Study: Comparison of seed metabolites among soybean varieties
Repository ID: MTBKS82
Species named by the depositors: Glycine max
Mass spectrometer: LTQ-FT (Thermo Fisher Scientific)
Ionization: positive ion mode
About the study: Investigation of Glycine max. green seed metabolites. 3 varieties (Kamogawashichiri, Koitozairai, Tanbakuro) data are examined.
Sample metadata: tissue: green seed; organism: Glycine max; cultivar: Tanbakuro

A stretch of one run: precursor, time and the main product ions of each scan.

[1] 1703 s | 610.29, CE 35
174.11 ... 3
195.24 ... 17
224.26 ... 4
236.28 ... 10
365.26 ... 10
366.30 ... 7
368.27 ... 10
395.38 ... 5
396.37 ... 8
397.26 ... 100
398.28 ... 25
399.30 ... 3
436.16 ... 14
448.30 ... 97
449.28 ... 25
450.29 ... 4
577.33 ... 24
578.33 ... 9
592.43 ... 3

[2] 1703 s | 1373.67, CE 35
409.66 ... 8
415.00 ... 6
421.38 ... 7
432.95 ... 11
565.41 ... 26
567.28 ... 11
582.91 ... 6
597.38 ... 14
601.15 ... 16
615.30 ... 22
709.52 ... 7
727.06 ... 5
759.26 ... 8
777.03 ... 13
779.17 ... 8
835.30 ... 13
853.50 ... 9
871.04 ... 51
889.17 ... 100
1034.76 ... 7
1035.49 ... 10
1046.92 ... 13
1064.86 ... 28
1065.52 ... 49
1209.40 ... 16
1211.33 ... 16
1227.15 ... 39
1282.41 ... 5

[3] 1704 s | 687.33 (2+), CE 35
228.79 ... 8
288.86 ... 8
309.06 ... 5
415.04 ... 7
421.43 ... 4
427.18 ... 17
436.19 ... 32
439.53 ... 6
444.68 ... 5
469.93 ... 5
523.95 ... 26
524.61 ... 6
532.97 ... 12
547.20 ... 4
565.25 ... 21
583.22 ... 17
614.10 ... 100
614.85 ... 7
741.18 ... 5
871.06 ... 26
889.18 ... 64
890.24 ... 6
939.08 ... 44
940.21 ... 6
1064.51 ... 11
1065.17 ... 41
1066.29 ... 9
1085.19 ... 17

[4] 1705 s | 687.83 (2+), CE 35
229.04 ... 5
288.87 ... 9
305.14 ... 4
308.98 ... 4
415.07 ... 5
427.30 ... 11
436.13 ... 31
436.97 ... 5
444.85 ... 6
518.04 ... 7
523.95 ... 36
524.61 ... 7
533.15 ... 8
565.32 ... 17
583.12 ... 10
605.77 ... 8
614.20 ... 100
813.25 ... 5
871.15 ... 14
888.51 ... 5
889.24 ... 38
890.22 ... 13
938.98 ... 29
940.21 ... 13
1064.53 ... 6
1065.17 ... 27
1066.19 ... 12
1085.02 ... 11

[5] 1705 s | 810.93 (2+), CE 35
308.22 ... 7
456.38 ... 3
666.09 ... 28
666.93 ... 7
671.22 ... 7
680.09 ... 100
681.01 ... 23
682.25 ... 4
722.65 ... 16
723.53 ... 9
727.78 ... 6
736.37 ... 92
737.11 ... 78
738.03 ... 10
780.49 ... 4
788.11 ... 29
789.06 ... 8
793.23 ... 16
794.26 ... 3
994.56 ... 8
995.51 ... 6
1065.54 ... 10
1066.58 ... 6
1164.58 ... 31
1165.61 ... 21
1166.62 ... 4
1221.64 ... 12
1222.68 ... 10

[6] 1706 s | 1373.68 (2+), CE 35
415.08 ... 18
421.42 ... 14
431.42 ... 14
457.51 ... 9
475.45 ... 11
520.68 ... 12
529.47 ... 16
547.20 ... 15
597.66 ... 12
601.16 ... 17
655.75 ... 7
709.00 ... 10
715.41 ... 18
721.71 ... 15
758.97 ... 18
835.07 ... 23
855.69 ... 9
871.23 ... 19
889.04 ... 88
889.80 ... 14
1034.75 ... 18
1035.58 ... 18
1047.05 ... 14
1065.22 ... 100
1209.27 ... 28
1211.21 ... 13
1227.05 ... 52
1507.42 ... 15

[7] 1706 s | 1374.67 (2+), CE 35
409.34 ... 8
414.99 ... 12
421.48 ... 17
547.38 ... 16
565.48 ... 7
579.72 ... 8
583.09 ... 6
597.53 ... 12
609.63 ... 6
614.75 ... 8
727.09 ... 8
759.43 ... 8
853.32 ... 18
871.14 ... 60
889.20 ... 100
1035.39 ... 9
1047.06 ... 21
1048.52 ... 7
1065.08 ... 76
1066.26 ... 13
1209.70 ... 6
1210.77 ... 7
1211.52 ... 8
1226.01 ... 8
1227.07 ... 56
1228.30 ... 27
1518.96 ... 10
1520.12 ... 11

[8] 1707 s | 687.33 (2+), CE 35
229.22 ... 5
289.03 ... 11
305.30 ... 4
414.88 ... 5
421.27 ... 6
427.20 ... 12
436.18 ... 32
439.18 ... 4
515.16 ... 4
518.05 ... 4
524.01 ... 39
524.88 ... 6
532.96 ... 16
565.18 ... 22
574.51 ... 4
583.03 ... 10
600.97 ... 4
614.08 ... 100
741.24 ... 4
871.09 ... 24
872.16 ... 5
889.09 ... 62
890.09 ... 5
939.11 ... 36
940.13 ... 4
1064.48 ... 5
1065.15 ... 43
1084.98 ... 11

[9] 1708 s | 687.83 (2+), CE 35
228.94 ... 5
288.96 ... 9
427.25 ... 13
436.16 ... 24
436.90 ... 7
444.87 ... 4
515.06 ... 5
517.95 ... 4
524.06 ... 31
525.17 ... 3
532.93 ... 5
565.18 ... 15
566.28 ... 5
583.15 ... 8
606.04 ... 5
614.17 ... 100
615.27 ... 3
813.20 ... 7
871.15 ... 14
872.36 ... 4
889.16 ... 44
890.17 ... 13
939.16 ... 30
940.29 ... 7
959.07 ... 4
1065.10 ... 32
1066.12 ... 9
1084.99 ... 6

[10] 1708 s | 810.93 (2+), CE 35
308.32 ... 5
538.38 ... 4
666.10 ... 28
666.99 ... 6
679.82 ... 50
680.43 ... 55
681.15 ... 11
722.68 ... 26
727.71 ... 8
728.42 ... 3
736.38 ... 89
737.10 ... 100
737.99 ... 8
780.37 ... 5
788.19 ... 25
789.14 ... 11
793.58 ... 8
794.49 ... 4
994.44 ... 9
1065.59 ... 14
1066.61 ... 6
1067.65 ... 3
1164.64 ... 34
1165.65 ... 20
1166.70 ... 4
1221.60 ... 12
1222.62 ... 8
1223.74 ... 4

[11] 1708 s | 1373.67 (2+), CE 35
421.64 ... 33
432.93 ... 9
507.57 ... 12
547.69 ... 8
565.22 ... 22
589.42 ... 10
597.65 ... 10
615.59 ... 36
632.91 ... 14
651.21 ... 13
673.19 ... 12
709.47 ... 26
759.26 ... 12
762.97 ... 23
795.30 ... 22
835.37 ... 10
853.20 ... 12
871.13 ... 29
889.02 ... 93
889.71 ... 63
1047.35 ... 75
1064.69 ... 37
1065.38 ... 100
1209.78 ... 18
1227.22 ... 58
1313.05 ... 8
1516.93 ... 12
1733.74 ... 52

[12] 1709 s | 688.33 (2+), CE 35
229.20 ... 4
288.98 ... 5
414.99 ... 5
427.27 ... 12
427.98 ... 3
436.05 ... 13
436.72 ... 12
518.31 ... 4
523.56 ... 4
524.28 ... 44
533.23 ... 15
565.30 ... 7
566.29 ... 4
583.15 ... 5
606.35 ... 5
614.13 ... 100
615.17 ... 13
813.23 ... 4
871.12 ... 7
889.10 ... 33
890.19 ... 15
891.32 ... 4
939.10 ... 15
940.12 ... 6
1065.06 ... 21
1066.17 ... 13
1084.96 ... 12
1086.06 ... 5

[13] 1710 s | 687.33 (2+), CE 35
289.01 ... 14
415.03 ... 12
421.36 ... 13
427.10 ... 31
432.65 ... 8
436.09 ... 44
456.75 ... 7
500.03 ... 11
524.00 ... 100
525.21 ... 8
532.92 ... 27
565.28 ... 51
574.58 ... 7
583.22 ... 26
613.67 ... 41
614.40 ... 78
747.00 ... 7
758.89 ... 9
813.03 ... 8
871.15 ... 15
889.12 ... 86
890.24 ... 17
939.06 ... 54
940.17 ... 13
1065.10 ... 53
1066.09 ... 16
1085.09 ... 15
1086.17 ... 17

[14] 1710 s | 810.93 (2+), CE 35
666.06 ... 15
679.79 ... 25
680.52 ... 37
681.50 ... 3
722.61 ... 17
727.90 ... 9
736.62 ... 100
737.59 ... 16
788.10 ... 15
789.01 ... 3
793.09 ... 5
794.02 ... 3
994.35 ... 3
1065.53 ... 9
1066.64 ... 5
1164.55 ... 15
1165.59 ... 12
1166.76 ... 4
1221.61 ... 9
1222.66 ... 7

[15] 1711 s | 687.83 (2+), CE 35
229.24 ... 6
288.96 ... 6
427.24 ... 8
436.17 ... 29
436.90 ... 6
437.68 ... 5
439.26 ... 6
515.23 ... 10
523.86 ... 31
524.52 ... 18
532.99 ... 15
565.41 ... 13
574.63 ... 7
583.05 ... 10
606.03 ... 5
614.04 ... 100
614.83 ... 29
871.26 ... 13
889.18 ... 48
890.25 ... 13
939.16 ... 24
940.22 ... 8
959.15 ... 6
1064.98 ... 33
1066.09 ... 9
1066.99 ... 5
1085.06 ... 10
1086.12 ... 6

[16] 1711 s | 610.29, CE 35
195.14 ... 16
224.27 ... 4
236.21 ... 8
365.23 ... 13
366.24 ... 6
368.29 ... 10
395.41 ... 4
397.24 ... 100
398.26 ... 23
399.32 ... 3
434.24 ... 3
436.23 ... 13
448.25 ... 96
449.27 ... 25
450.40 ... 3
577.32 ... 23
578.38 ... 9
592.36 ... 4

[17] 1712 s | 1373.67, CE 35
409.38 ... 15
421.43 ... 34
439.41 ... 100
461.36 ... 16
565.21 ... 14
583.25 ... 30
597.37 ... 27
614.91 ... 15
646.62 ... 24
655.52 ... 39
745.27 ... 24
871.38 ... 32
889.24 ... 56
1047.49 ... 12
1065.05 ... 19
1209.06 ... 82
1227.13 ... 60

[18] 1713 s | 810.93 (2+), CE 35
665.90 ... 11
666.62 ... 11
680.09 ... 71
681.01 ... 11
722.59 ... 20
723.52 ... 6
727.36 ... 4
728.04 ... 4
736.68 ... 100
737.68 ... 18
788.19 ... 19
789.02 ... 5
793.20 ... 6
794.00 ... 5
994.48 ... 6
1065.62 ... 9
1164.57 ... 25
1165.59 ... 15
1166.70 ... 4
1221.62 ... 10
1222.60 ... 7
1223.70 ... 3

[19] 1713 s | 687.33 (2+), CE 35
288.85 ... 16
289.49 ... 16
312.59 ... 10
415.10 ... 15
421.11 ... 13
436.11 ... 38
453.20 ... 9
505.88 ... 19
515.08 ... 12
524.22 ... 46
533.27 ... 15
553.48 ... 18
565.16 ... 40
573.49 ... 16
574.63 ... 12
575.62 ... 23
583.66 ... 11
614.01 ... 100
614.73 ... 23
636.38 ... 13
871.41 ... 23
888.61 ... 12
889.27 ... 81
890.28 ... 24
939.24 ... 22
940.07 ... 15
1064.96 ... 42
1085.43 ... 15

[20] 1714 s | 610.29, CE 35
195.07 ... 13
236.16 ... 7
365.19 ... 11
366.27 ... 4
368.33 ... 8
395.28 ... 5
396.46 ... 9
397.36 ... 100
398.34 ... 24
399.39 ... 3
436.16 ... 15
448.21 ... 92
449.24 ... 19
450.38 ... 4
577.38 ... 21
578.37 ... 8
592.26 ... 3

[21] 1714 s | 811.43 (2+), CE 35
308.34 ... 4
666.12 ... 26
667.06 ... 4
671.57 ... 4
679.86 ... 53
680.57 ... 46
681.60 ... 7
714.39 ... 3
722.58 ... 16
723.47 ... 7
727.57 ... 6
728.40 ... 4
736.41 ... 100
737.13 ... 80
738.08 ... 9
788.13 ... 23
789.18 ... 8
793.24 ... 13
794.18 ... 6
994.45 ... 8
995.50 ... 3
1065.51 ... 11
1066.53 ... 8
1164.57 ... 27
1165.55 ... 20
1166.64 ... 4
1221.66 ... 14
1222.70 ... 7

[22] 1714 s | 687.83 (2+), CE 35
229.11 ... 9
272.87 ... 6
305.48 ... 7
427.44 ... 7
433.11 ... 6
436.16 ... 21
437.06 ... 6
469.91 ... 11
492.27 ... 8
518.33 ... 17
523.93 ... 43
533.17 ... 15
574.44 ... 12
575.47 ... 22
584.06 ... 6
614.16 ... 100
665.45 ... 8
813.04 ... 10
870.90 ... 10
889.01 ... 62
889.94 ... 7
890.65 ... 13
939.02 ... 36
940.17 ... 7
1047.04 ... 9
1065.42 ... 27
1084.94 ... 14
1093.13 ... 6

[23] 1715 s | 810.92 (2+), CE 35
308.33 ... 4
666.17 ... 18
667.12 ... 4
680.13 ... 67
681.00 ... 7
681.77 ... 4
722.67 ... 17
723.69 ... 5
727.73 ... 5
736.67 ... 100
737.66 ... 15
788.12 ... 19
789.10 ... 3
793.60 ... 7
994.42 ... 5
995.61 ... 4
1065.49 ... 8
1066.55 ... 5
1164.60 ... 20
1165.63 ... 13
1166.65 ... 4
1221.69 ... 9
1222.71 ... 6

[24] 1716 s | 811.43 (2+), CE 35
308.28 ... 3
666.08 ... 13
666.92 ... 4
680.10 ... 59
681.07 ... 12
722.68 ... 13
723.61 ... 4
728.17 ... 4
736.63 ... 100
737.62 ... 22
788.17 ... 15
789.16 ... 6
793.13 ... 6
794.09 ... 4
994.57 ... 6
1065.65 ... 10
1066.60 ... 5
1164.67 ... 20
1165.60 ... 11
1166.69 ... 4
1221.58 ... 9
1222.73 ... 5

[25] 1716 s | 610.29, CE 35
174.24 ... 3
195.08 ... 19
236.29 ... 9
336.43 ... 3
365.21 ... 11
366.33 ... 4
368.23 ... 10
380.30 ... 3
395.29 ... 5
396.47 ... 9
397.33 ... 100
398.30 ... 23
399.36 ... 4
434.30 ... 3
436.22 ... 14
448.26 ... 92
449.30 ... 25
450.40 ... 3
577.36 ... 22
578.43 ... 7
592.55 ... 3

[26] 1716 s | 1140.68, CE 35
964.76 ... 3
1010.56 ... 6
1011.54 ... 4
1053.63 ... 4
1081.61 ... 100
1082.71 ... 49
1083.63 ... 17
1084.64 ... 7
1111.54 ... 5
1121.70 ... 35
1122.76 ... 20
1123.67 ... 14
1124.75 ... 3

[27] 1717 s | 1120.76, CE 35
537.29 ... 3
647.41 ... 8
665.29 ... 31
666.40 ... 61
667.23 ... 6
860.67 ... 5
892.51 ... 9
893.34 ... 12
894.58 ... 3
1043.50 ... 4
1044.50 ... 40
1074.94 ... 3
1084.62 ... 31
1085.81 ... 6
1096.39 ... 6
1101.55 ... 25
1102.54 ... 100
1103.66 ... 5

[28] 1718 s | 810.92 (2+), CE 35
666.07 ... 14
666.97 ... 4
680.12 ... 53
681.08 ... 12
722.35 ... 6
723.14 ... 11
727.80 ... 5
736.64 ... 100
737.61 ... 16
788.16 ... 16
789.09 ... 5
793.76 ... 9
994.47 ... 4
1065.54 ... 8
1066.54 ... 4
1164.62 ... 20
1165.67 ... 11
1221.63 ... 8
1222.60 ... 6

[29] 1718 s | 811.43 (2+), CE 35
308.08 ... 3
666.05 ... 16
666.99 ... 4
680.15 ... 66
681.09 ... 12
722.38 ... 10
723.22 ... 9
727.76 ... 5
728.51 ... 4
736.66 ... 100
737.56 ... 19
788.10 ... 15
788.93 ... 4
793.17 ... 10
794.03 ... 4
994.51 ... 4
1065.52 ... 9
1066.47 ... 5
1164.62 ... 16
1165.64 ... 13
1166.60 ... 3
1221.68 ... 10
1222.71 ... 5

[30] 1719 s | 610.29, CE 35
195.22 ... 17
236.28 ... 7
365.32 ... 11
366.30 ... 4
368.27 ... 10
395.34 ... 5
397.16 ... 100
398.30 ... 21
399.36 ... 3
436.16 ... 11
448.29 ... 83
449.30 ... 23
450.45 ... 3
577.34 ... 19
578.40 ... 7
592.37 ... 3

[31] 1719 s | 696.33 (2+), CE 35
263.32 ... 3
317.42 ... 4
337.36 ... 3
411.69 ... 5
579.74 ... 6
585.37 ... 8
597.45 ... 100
598.58 ... 35
599.59 ... 9

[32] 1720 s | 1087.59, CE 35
363.55 ... 13
405.48 ... 17
421.27 ... 14
423.31 ... 79
438.53 ... 39
472.39 ... 15
474.68 ... 13
504.28 ... 32
551.47 ... 19
581.52 ... 81
598.98 ... 21
599.92 ... 16
600.94 ... 18
607.56 ... 13
617.18 ... 21
649.66 ... 18
651.40 ... 13
665.61 ... 33
670.64 ... 18
745.40 ... 13
759.80 ... 20
760.86 ... 21
939.19 ... 17
940.38 ... 71
941.17 ... 100
974.84 ... 20
1029.51 ... 26
1070.78 ... 22

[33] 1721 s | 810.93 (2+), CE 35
666.30 ... 20
680.10 ... 62
681.02 ... 15
722.72 ... 17
723.64 ... 6
727.65 ... 7
728.49 ... 3
736.65 ... 100
737.62 ... 24
787.85 ... 9
788.66 ... 16
792.85 ... 4
793.61 ... 7
794.47 ... 3
1065.56 ... 8
1066.59 ... 4
1164.59 ... 18
1165.63 ... 11
1166.67 ... 5
1221.74 ... 7
1222.72 ... 5

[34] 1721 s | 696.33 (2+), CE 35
261.93 ... 5
317.28 ... 5
318.32 ... 3
510.51 ... 3
516.52 ... 9
534.49 ... 4
551.76 ... 3
597.56 ... 100
598.54 ... 29
599.56 ... 8
677.49 ... 8
869.67 ... 5
878.25 ... 4

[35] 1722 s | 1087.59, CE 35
365.54 ... 10
405.46 ... 14
423.43 ... 92
439.22 ... 8
441.14 ... 17
471.37 ... 9
479.26 ... 6
493.23 ... 6
563.06 ... 8
567.22 ... 13
581.39 ... 100
599.46 ... 17
600.15 ... 9
605.28 ... 6
617.16 ... 17
647.47 ... 6
651.25 ... 26
669.27 ... 7
739.27 ... 8
760.68 ... 36
778.84 ... 15
851.45 ... 16
925.55 ... 6
936.31 ... 6
939.32 ... 6
941.00 ... 96
941.62 ... 6
1029.51 ... 10

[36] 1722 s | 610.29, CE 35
195.16 ... 17
236.12 ... 8
348.28 ... 3
365.34 ... 13
366.21 ... 6
368.22 ... 13
395.32 ... 4
397.16 ... 100
398.24 ... 29
399.35 ... 4
434.17 ... 3
436.28 ... 14
448.28 ... 100
449.26 ... 26
450.29 ... 5
577.31 ... 25
578.36 ... 7
591.32 ... 5
592.36 ... 4

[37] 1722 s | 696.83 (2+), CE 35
262.24 ... 7
317.36 ... 8
332.72 ... 4
335.36 ... 3
337.61 ... 7
439.62 ... 3
471.45 ... 3
516.36 ... 6
534.58 ... 5
597.45 ... 100
598.52 ... 60
599.61 ... 7
608.61 ... 3
659.91 ... 4
677.32 ... 8
1031.96 ... 5

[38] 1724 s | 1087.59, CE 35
339.13 ... 5
365.31 ... 5
405.38 ... 20
421.39 ... 3
423.37 ... 69
438.88 ... 7
440.76 ... 4
511.41 ... 4
581.35 ... 100
584.67 ... 7
586.96 ... 8
596.96 ... 3
599.30 ... 38
616.70 ... 10
617.64 ... 4
669.27 ... 22
691.29 ... 6
741.28 ... 4
744.97 ... 6
760.67 ... 16
778.66 ... 7
779.32 ... 5
937.89 ... 7
938.86 ... 5
940.30 ... 4
940.98 ... 85
1069.07 ... 6
1070.65 ... 6

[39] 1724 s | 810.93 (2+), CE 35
308.23 ... 5
439.38 ... 4
665.25 ... 4
666.08 ... 29
667.03 ... 9
679.87 ... 63
680.59 ... 56
681.55 ... 4
722.48 ... 24
723.20 ... 10
727.62 ... 8
728.41 ... 5
736.37 ... 97
737.12 ... 100
738.11 ... 9
780.59 ... 5
788.23 ... 30
793.24 ... 18
994.49 ... 8
995.57 ... 4
1065.50 ... 20
1066.57 ... 11
1164.65 ... 29
1165.70 ... 22
1166.66 ... 9
1167.63 ... 4
1221.60 ... 14
1222.75 ... 12

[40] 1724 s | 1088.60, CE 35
405.44 ... 20
406.41 ... 5
423.37 ... 81
424.36 ... 13
441.42 ... 5
511.27 ... 13
551.59 ... 5
579.47 ... 3
581.34 ... 100
582.37 ... 17
585.38 ... 4
599.24 ... 40
600.14 ... 10
617.08 ... 9
669.29 ... 13
686.93 ... 5
743.20 ... 4
748.78 ... 5
749.40 ... 3
760.47 ... 11
761.17 ... 14
762.03 ... 3
763.12 ... 6
779.02 ... 13
779.88 ... 3
924.94 ... 5
941.04 ... 96
942.19 ... 21

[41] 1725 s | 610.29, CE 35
195.13 ... 16
224.20 ... 4
236.11 ... 7
365.21 ... 15
366.34 ... 4
368.23 ... 16
395.26 ... 6
397.20 ... 100
398.26 ... 22
436.23 ... 15
448.29 ... 94
449.39 ... 22
450.30 ... 4
577.32 ... 23
578.38 ... 9

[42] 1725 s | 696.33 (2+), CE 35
435.85 ... 5
516.53 ... 8
524.30 ... 3
534.61 ... 4
597.55 ... 100
598.62 ... 35
599.49 ... 7

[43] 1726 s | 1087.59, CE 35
363.46 ... 4
365.30 ... 3
405.42 ... 22
421.44 ... 3
423.32 ... 77
441.17 ... 11
485.28 ... 3
511.32 ... 7
581.35 ... 100
582.29 ... 4
587.05 ... 8
598.55 ... 4
599.37 ... 31
617.22 ... 6
651.16 ... 3
669.26 ... 12
686.95 ... 4
745.22 ... 5
760.60 ... 12
763.08 ... 7
778.87 ... 8
939.95 ... 4
941.20 ... 68

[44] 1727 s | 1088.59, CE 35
365.49 ... 5
405.36 ... 22
423.35 ... 66
424.44 ... 8
441.39 ... 8
511.47 ... 10
569.13 ... 3
581.28 ... 93
582.38 ... 15
587.11 ... 9
599.20 ... 30
600.31 ... 6
617.10 ... 4
669.38 ... 10
687.59 ... 4
749.05 ... 4
760.65 ... 11
761.58 ... 6
763.30 ... 4
778.86 ... 6
925.09 ... 4
941.05 ... 100
942.21 ... 18

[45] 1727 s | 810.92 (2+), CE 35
308.24 ... 4
666.14 ... 17
667.04 ... 4
679.90 ... 33
680.60 ... 32
722.42 ... 11
723.07 ... 8
727.68 ... 5
736.65 ... 100
737.54 ... 18
788.13 ... 18
793.26 ... 6
794.08 ... 4
994.49 ... 4
1065.48 ... 7
1066.63 ... 4
1164.54 ... 19
1165.62 ... 9
1166.64 ... 3
1221.64 ... 7
1222.68 ... 6

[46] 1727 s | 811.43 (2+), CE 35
308.37 ... 4
665.83 ... 10
666.55 ... 7
680.11 ... 60
681.11 ... 9
722.65 ... 17
727.71 ... 5
728.61 ... 3
736.67 ... 100
737.60 ... 22
788.25 ... 15
789.09 ... 5
793.42 ... 10
994.48 ... 6
1065.51 ... 8
1066.65 ... 7
1164.61 ... 18
1165.64 ... 12
1166.64 ... 5
1221.70 ... 8
1222.65 ... 6

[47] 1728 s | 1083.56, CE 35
309.47 ... 7
397.54 ... 5
401.63 ... 7
409.46 ... 15
419.23 ... 18
425.47 ... 6
437.30 ... 30
455.12 ... 55
459.70 ... 9
473.36 ... 12
485.15 ... 5
525.32 ... 4
563.33 ... 13
581.11 ... 83
595.41 ... 25
599.19 ... 60
613.29 ... 100
619.74 ... 6
630.72 ... 17
647.26 ... 11
727.14 ... 10
739.20 ... 85
756.92 ... 53
775.16 ... 25
811.53 ... 12
881.97 ... 8
937.29 ... 72
960.67 ... 5

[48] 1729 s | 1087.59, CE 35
363.57 ... 3
365.46 ... 6
403.46 ... 3
405.39 ... 30
423.40 ... 89
441.32 ... 11
493.36 ... 5
510.85 ... 5
511.54 ... 9
551.52 ... 3
581.33 ... 100
587.21 ... 9
599.16 ... 36
617.12 ... 7
650.94 ... 4
665.23 ... 4
669.28 ... 11
687.50 ... 4
748.62 ... 3
759.04 ... 3
760.65 ... 11
778.83 ... 8
819.41 ... 4
939.14 ... 5
941.04 ... 93

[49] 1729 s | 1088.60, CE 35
405.38 ... 18
423.34 ... 70
424.39 ... 13
441.12 ... 9
511.32 ... 12
551.46 ... 3
581.37 ... 87
582.51 ... 19
587.12 ... 10
598.51 ... 3
599.33 ... 36
600.47 ... 8
617.18 ... 12
669.51 ... 11
687.05 ... 6
749.39 ... 5
760.72 ... 5
763.08 ... 4
778.34 ... 3
779.17 ... 8
941.11 ... 100
942.27 ... 18

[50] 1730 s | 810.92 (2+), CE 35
666.09 ... 20
679.88 ... 39
680.58 ... 32
681.70 ... 4
722.66 ... 14
723.41 ... 5
727.60 ... 4
736.66 ... 100
737.58 ... 18
787.94 ... 13
788.74 ... 8
793.47 ... 4
994.55 ... 4
1065.58 ... 8
1066.61 ... 6
1164.57 ... 17
1165.59 ... 12
1166.78 ... 3
1221.56 ... 6
1222.62 ... 6

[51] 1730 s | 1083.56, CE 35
379.48 ... 7
419.49 ... 18
437.32 ... 31
445.42 ... 6
455.33 ... 83
473.19 ... 11
473.81 ... 6
577.60 ... 9
581.24 ... 67
595.29 ... 25
599.11 ... 40
613.38 ... 100
723.61 ... 11
739.32 ... 20
744.76 ... 18
756.92 ... 47
810.46 ... 12
866.67 ... 8
880.44 ... 10
898.97 ... 7
927.45 ... 17
936.92 ... 88
937.59 ... 14
949.53 ... 7
964.32 ... 8
1011.83 ... 9
1053.80 ... 9
1055.62 ... 8
